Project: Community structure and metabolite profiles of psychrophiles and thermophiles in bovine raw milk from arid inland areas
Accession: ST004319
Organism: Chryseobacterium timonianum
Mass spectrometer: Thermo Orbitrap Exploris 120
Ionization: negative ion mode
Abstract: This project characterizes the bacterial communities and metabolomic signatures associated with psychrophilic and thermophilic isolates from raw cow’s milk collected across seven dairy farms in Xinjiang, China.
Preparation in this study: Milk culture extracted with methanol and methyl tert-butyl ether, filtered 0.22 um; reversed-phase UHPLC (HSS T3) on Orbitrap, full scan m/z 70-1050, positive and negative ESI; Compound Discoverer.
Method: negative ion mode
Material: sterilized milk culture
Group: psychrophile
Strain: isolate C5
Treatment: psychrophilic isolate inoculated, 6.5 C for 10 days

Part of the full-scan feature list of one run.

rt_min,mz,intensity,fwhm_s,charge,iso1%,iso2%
6.25,370.2449,5.8e4,3,-,-,-
6.25,922.6950,4.4e4,3,-,-,-
6.25,562.3079,3.9e4,6,-,-,-
6.26,309.1537,1.3e5,3,-,-,-
6.26,473.2834,1.0e5,2,-,-,-
6.26,313.2391,8.2e4,8,-,-,-
6.26,437.2685,6.1e4,5,-,-,-
6.26,849.6500,5.3e4,33,-,-,-
6.26,339.2003,4.1e4,4,-,-,-
6.26,483.3119,1.6e5,4,1,40,-
6.26,529.3183,1.1e5,5,-,-,-
6.26,523.3320,4.2e4,4,-,-,-
6.27,485.3284,2.4e5,2,1,37,-
6.27,473.2194,1.8e5,4,1,33,-
6.27,372.1586,4.8e4,3,-,-,-
6.27,161.9359,4.4e4,7,-,-,-
6.27,544.2807,3.7e4,5,-,-,-
6.27,733.0779,2.0e5,3,1,39,-
6.27,161.9140,1.3e5,71,-,-,-
6.27,285.2441,8.1e4,8,-,-,-
6.27,156.9782,7.8e4,21,-,-,-
6.27,491.1798,7.8e4,1,-,-,-
6.27,855.5971,4.9e4,2,-,-,-
6.27,744.5551,4.9e4,2,-,-,-
6.27,657.1938,4.7e4,5,-,-,-
6.27,761.0719,4.7e4,2,-,-,-
6.27,700.6110,4.7e4,4,-,-,-
6.27,587.2870,4.6e4,2,-,-,-
6.27,614.3058,4.5e4,4,-,-,-
6.27,726.6272,4.4e4,7,-,-,-
6.28,651.1189,1.4e5,3,-,-,-
6.28,653.1160,6.2e4,2,-,-,-
6.28,714.1318,4.6e4,3,-,-,-
6.28,470.1913,4.3e4,1,-,-,-
6.28,355.2861,4.1e4,2,-,-,-
6.28,244.9861,3.8e4,2,-,-,-
6.28,890.1979,7.1e4,2,-,-,-
6.28,859.1916,7.1e4,7,-,-,-
6.28,727.5309,6.1e4,9,-,-,-
6.28,585.1311,5.7e4,5,-,-,-
